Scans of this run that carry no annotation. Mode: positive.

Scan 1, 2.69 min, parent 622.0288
287.9460:1 289.9421:1 331.9550:1 351.9597:1 353.9539:1 393.9702:2 413.9764:2 415.9713:2 455.9872:2 457.9805:1 475.9932:3 477.9882:5 540.0052:11 541.0081:2 558.0157:4 559.0153:1 622.0290:100

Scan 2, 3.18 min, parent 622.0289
289.9420:1 331.9536:1 351.9591:1 353.9556:1 393.9709:2 413.9764:2 415.9717:2 455.9864:2 457.9830:1 475.9925:3 477.9890:5 478.9849:1 540.0063:12 541.0098:2 558.0158:5 622.0289:100

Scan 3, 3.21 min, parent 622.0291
125.9903:1 269.9359:1 287.9456:1 289.9437:1 291.9366:1 329.9584:1 331.9547:2 333.9487:1 351.9591:1 353.9547:1 373.9637:1 393.9710:3 413.9768:2 415.9727:2 455.9876:3 457.9840:1 475.9937:3 477.9898:5 540.0064:12 541.0082:1 558.0165:5 559.0147:1 622.0289:100

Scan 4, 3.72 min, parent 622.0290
289.9425:1 331.9532:1 351.9600:1 393.9703:2 395.9674:1 413.9761:2 415.9724:2 455.9864:2 457.9832:1 475.9933:2 477.9883:5 478.9875:1 540.0054:12 541.0070:1 558.0158:4 559.0193:1 622.0287:100

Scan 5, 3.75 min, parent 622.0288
289.9442:1 290.9273:1 331.9534:1 351.9597:1 353.9535:1 373.9636:1 393.9695:3 395.9670:1 413.9759:2 415.9729:2 455.9891:2 457.9834:1 475.9930:3 477.9889:5 478.9879:1 540.0057:12 541.0101:2 558.0168:4 622.0285:100

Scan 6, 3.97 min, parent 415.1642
171.0327:4 189.0417:6 209.0453:5 227.0584:31 228.0649:4 245.0694:98 246.0728:14 263.0792:100 264.0834:12 281.0891:9 415.1622:5

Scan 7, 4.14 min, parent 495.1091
160.9895:5 179.0004:15 197.0120:31 215.0225:61 216.0245:5 233.0320:5 249.0427:7 267.0538:50 268.0571:7 285.0206:7 285.0643:100 286.0663:12 303.0304:44 304.0337:7 305.0273:13

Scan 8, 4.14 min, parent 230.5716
105.0334:56 106.0364:6 149.0595:22 160.9910:9 163.0281:5 165.9937:7 179.0011:33 184.0038:13 197.0119:62 198.0140:6 202.0136:12 215.0222:100 216.0242:10

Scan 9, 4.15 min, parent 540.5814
105.0333:28 149.0591:12 160.9916:4 163.0303:8 179.0066:5 197.0082:5 207.0543:8 215.0226:15 225.0634:9 230.0696:100 231.0722:5 249.0487:5 267.0543:14 285.0643:35 335.1875:4 355.1038:9 389.0897:9

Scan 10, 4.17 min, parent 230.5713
56.9674:5 105.0334:59 106.0369:4 149.0596:22 160.9918:11 163.0267:5 165.9941:8 179.0006:29 184.0047:14 197.0116:67 198.0156:5 202.0154:13 215.0224:100 216.0259:8

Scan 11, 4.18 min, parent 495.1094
160.9899:5 179.0019:14 197.0110:32 215.0223:63 249.0418:7 267.0533:46 268.0588:9 285.0636:100 286.0674:14 303.0298:39 305.0283:15

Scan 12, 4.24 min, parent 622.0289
289.9425:1 291.9381:1 331.9534:1 351.9597:1 353.9541:1 393.9700:3 395.9676:1 413.9760:2 415.9728:2 455.9873:2 457.9827:1 475.9930:3 477.9893:5 478.9879:1 540.0056:11 541.0085:2 558.0151:4 559.0172:1 622.0289:100

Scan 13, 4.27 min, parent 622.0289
287.9468:1 289.9414:1 331.9530:1 351.9589:1 353.9547:1 393.9706:3 413.9766:2 415.9721:2 455.9857:2 457.9820:1 475.9939:3 477.9890:4 540.0055:11 541.0072:1 558.0158:4 559.0180:1 622.0286:100

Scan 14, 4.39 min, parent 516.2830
513.2761:6 513.7751:7 516.2839:100

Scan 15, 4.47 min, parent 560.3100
144.0761:2 261.0988:2 557.2914:5 557.7986:7 558.3029:3 560.3085:100

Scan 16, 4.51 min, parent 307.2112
121.0129:11 137.0082:33 138.0080:6 139.0197:5 153.0028:30 154.0039:7 155.0199:31 156.0205:6 156.9988:7 171.0132:100 172.0161:11 173.0114:7 223.1165:8

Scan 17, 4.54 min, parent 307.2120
121.0154:7 122.0137:4 137.0076:40 139.0222:10 153.0032:37 154.0022:7 155.0182:49 156.9976:7 171.0131:100 172.0170:9 173.0057:6 223.1207:4

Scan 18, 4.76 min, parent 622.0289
289.9433:1 291.9377:1 331.9536:1 351.9603:1 353.9550:1 393.9703:3 413.9763:2 415.9728:2 455.9879:2 457.9832:1 475.9937:3 477.9888:5 540.0060:12 541.0087:1 558.0171:4 622.0288:100

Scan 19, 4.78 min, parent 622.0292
289.9435:1 331.9539:1 351.9597:1 393.9708:2 413.9751:2 415.9727:2 455.9882:2 457.9829:1 475.9940:3 477.9894:5 540.0061:12 541.0082:2 558.0173:4 559.0175:1 622.0292:100

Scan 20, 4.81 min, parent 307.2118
121.0132:21 137.0077:28 139.0058:4 139.0237:8 153.0027:34 155.0182:37 156.0169:5 156.9966:10 171.0134:100 172.0149:10 173.0098:7 223.1155:6 243.0553:5

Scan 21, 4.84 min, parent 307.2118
121.0126:19 137.0079:41 153.0035:50 154.0031:8 155.0181:40 156.0195:5 157.0009:8 171.0132:100 172.0134:10 173.0091:10 223.1181:6 239.1102:6 255.0943:5

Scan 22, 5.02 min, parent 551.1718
179.0007:12 191.0584:4 197.0122:27 215.0220:71 216.0253:5 233.0328:8 237.0443:5 255.0556:12 261.1140:5 277.0747:10 295.0860:52 296.0902:11 313.0498:13 313.0951:100 314.0967:15 331.0620:89 332.0657:13 333.0586:30 334.0661:4 349.0656:4 515.1946:4

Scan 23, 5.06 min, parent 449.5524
160.9875:4 179.0002:13 197.0135:22 215.0224:44 261.1073:4 313.0920:6 447.2942:100

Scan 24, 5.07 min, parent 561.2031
160.9912:6 179.0024:12 197.0107:28 215.0227:51 233.0334:5 255.0537:9 261.1096:15 262.1154:5 277.0755:8 295.0851:44 296.0876:9 313.0947:79 314.1003:12 323.0807:94 324.0817:13 341.0903:100 342.0956:18 515.1974:6

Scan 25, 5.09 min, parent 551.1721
160.9910:6 179.0006:18 197.0118:41 215.0219:76 216.0254:5 233.0326:6 237.0433:6 255.0541:14 277.0742:10 295.0848:71 296.0899:10 313.0527:10 313.0955:100 314.0992:15 331.0615:86 332.0662:14 333.0585:28 399.1085:5 417.1233:5 515.1946:11

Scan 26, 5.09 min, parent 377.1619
105.0331:25 145.0691:10 160.9907:7 179.0016:32 191.0589:13 197.0120:51 197.0824:21 198.0145:4 206.0892:14 207.0517:5 209.0692:10 215.0218:100 216.0248:6 233.0337:5 258.1013:89 277.0739:8 295.0854:45 296.0900:6 313.0942:29 319.0475:4

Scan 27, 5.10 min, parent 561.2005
160.9933:5 179.0004:13 197.0117:25 215.0222:74 216.0226:4 233.0331:8 237.0452:4 255.0542:8 261.1102:36 262.1098:7 277.0723:5 295.0852:57 296.0853:9 313.0963:79 314.0963:8 315.0928:4 323.0784:79 324.0848:19 341.0903:100 342.1000:8 343.0872:4

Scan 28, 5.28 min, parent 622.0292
289.9451:1 291.9384:1 331.9546:1 351.9625:1 353.9561:1 393.9692:3 395.9646:1 413.9774:2 415.9719:2 455.9881:2 457.9834:1 475.9939:3 477.9889:5 478.9860:1 540.0064:12 541.0081:2 558.0162:5 559.0184:1 622.0293:100

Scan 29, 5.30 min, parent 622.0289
289.9428:1 291.9364:1 331.9541:2 351.9594:1 353.9579:1 393.9704:3 413.9769:2 415.9729:2 455.9867:3 457.9814:1 475.9931:3 477.9879:5 478.9901:1 540.0062:12 541.0073:2 558.0168:4 559.0186:1 622.0291:100

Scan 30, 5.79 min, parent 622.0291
289.9419:1 331.9536:1 351.9599:1 353.9562:1 393.9702:2 413.9766:2 415.9716:2 455.9873:2 457.9828:1 475.9938:3 477.9891:5 478.9849:1 540.0055:12 541.0092:2 558.0172:5 559.0196:1 622.0294:100

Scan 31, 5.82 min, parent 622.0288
289.9420:1 331.9533:1 351.9598:1 353.9542:1 393.9706:3 413.9760:2 415.9709:2 455.9869:2 457.9820:1 475.9930:3 477.9895:5 478.9896:1 540.0052:11 541.0082:1 558.0159:4 622.0286:100

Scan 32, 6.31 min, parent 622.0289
269.9352:1 287.9478:1 289.9424:1 329.9570:1 331.9544:1 351.9584:1 353.9558:1 373.9623:1 393.9697:3 413.9768:2 415.9729:2 455.9874:2 457.9851:1 475.9928:3 477.9886:5 478.9883:1 540.0060:12 541.0070:2 558.0159:4 559.0179:1 622.0289:100

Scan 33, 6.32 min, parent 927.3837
305.1863:4 365.2214:4 807.3463:12 808.3488:4 867.3613:23 868.3724:14 927.3829:100

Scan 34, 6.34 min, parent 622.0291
287.9484:1 289.9422:1 291.9391:1 331.9538:1 351.9605:1 393.9705:3 413.9763:2 415.9723:2 455.9889:2 457.9849:1 475.9929:3 477.9896:5 540.0065:12 541.0098:2 558.0160:4 559.0232:1 622.0293:100

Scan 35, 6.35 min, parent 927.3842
687.3021:5 807.3440:11 808.3387:9 867.3595:32 868.3689:16 869.3690:8 927.3865:100

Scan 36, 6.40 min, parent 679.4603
321.2458:5 381.1325:6 677.4540:5 679.4593:100

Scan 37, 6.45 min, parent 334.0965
105.0332:51 106.0370:4 149.0591:100 150.0632:9 160.9908:4 179.0017:11 197.0117:19 215.0222:39 285.0629:5

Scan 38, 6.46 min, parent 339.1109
105.0332:46 149.0589:37 182.9732:5 200.9841:5 212.9837:9 238.9994:10 283.0251:12 337.1044:100 339.1111:4

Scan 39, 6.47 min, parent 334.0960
105.0333:50 106.0366:4 149.0595:100 150.0627:10 179.0017:9 197.0119:17 215.0226:31

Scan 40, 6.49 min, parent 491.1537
105.0333:36 149.0592:62 150.0625:7 179.0014:5 197.0118:8 215.0226:14 267.0538:7 285.0643:11 334.0963:100 335.0989:11 345.0640:4 371.0813:14 389.0909:11 475.1075:32 476.1105:10

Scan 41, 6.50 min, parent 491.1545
105.0334:44 149.0593:75 150.0626:7 179.0016:5 197.0118:11 215.0225:19 267.0541:8 285.0646:12 334.0966:100 335.0996:11 345.0649:4 371.0804:14 389.0915:13 475.1075:35 476.1107:10

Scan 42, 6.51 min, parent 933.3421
469.0472:12 619.2254:100 620.2292:35 621.2270:12 637.2358:12

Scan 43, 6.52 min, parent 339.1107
105.0334:29 106.0375:4 149.0597:17 212.9840:8 239.0000:5 337.1047:100 339.1100:5

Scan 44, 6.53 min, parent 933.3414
469.0490:12 619.2258:100 620.2284:37 621.2284:10 637.2365:12 638.2372:4

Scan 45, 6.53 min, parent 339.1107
105.0334:19 149.0587:13 215.0211:5 283.0283:5 337.1052:100 339.1106:5

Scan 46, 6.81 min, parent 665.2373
337.1051:61 338.1095:12 351.1212:100 352.1252:22

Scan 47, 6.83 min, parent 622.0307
289.9436:1 331.9549:1 351.1191:1 351.9606:1 353.9568:1 391.9758:1 393.9706:2 395.9646:1 413.9779:2 415.9728:2 455.9890:2 457.9838:1 475.9955:3 477.9907:5 478.9882:1 540.0074:12 541.0090:1 558.0176:4 559.0226:1 622.0306:100

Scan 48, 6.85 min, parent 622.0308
289.9441:1 329.9572:1 331.9540:1 351.9606:1 353.9557:1 393.9717:3 395.9684:1 413.9767:2 415.9724:2 455.9880:2 457.9865:1 475.9950:3 477.9904:4 478.9857:1 540.0069:11 541.0110:1 558.0175:4 559.0211:1 622.0306:100

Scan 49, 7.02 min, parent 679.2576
337.1061:100 337.1989:8 338.1104:21 365.1367:91 366.1389:17

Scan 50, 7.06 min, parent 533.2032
105.0337:83 106.0372:7 163.0754:61 164.0780:7 197.0126:9 215.0230:16 359.0807:6 362.1282:64 363.1317:10 399.1128:11 503.1398:100 504.1422:32 505.1457:7 521.1493:14 522.1568:5

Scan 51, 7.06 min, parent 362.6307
105.0338:100 106.0383:14 160.9901:4 163.0748:51 164.0784:7 179.0021:8 197.0121:17 215.0233:29

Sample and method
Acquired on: maXis
Study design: Untargeted LC-MS/MS metabolomics of human fecal samples extracted with methanol.
Sample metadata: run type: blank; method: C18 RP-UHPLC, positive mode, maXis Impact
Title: DDW fecal samples
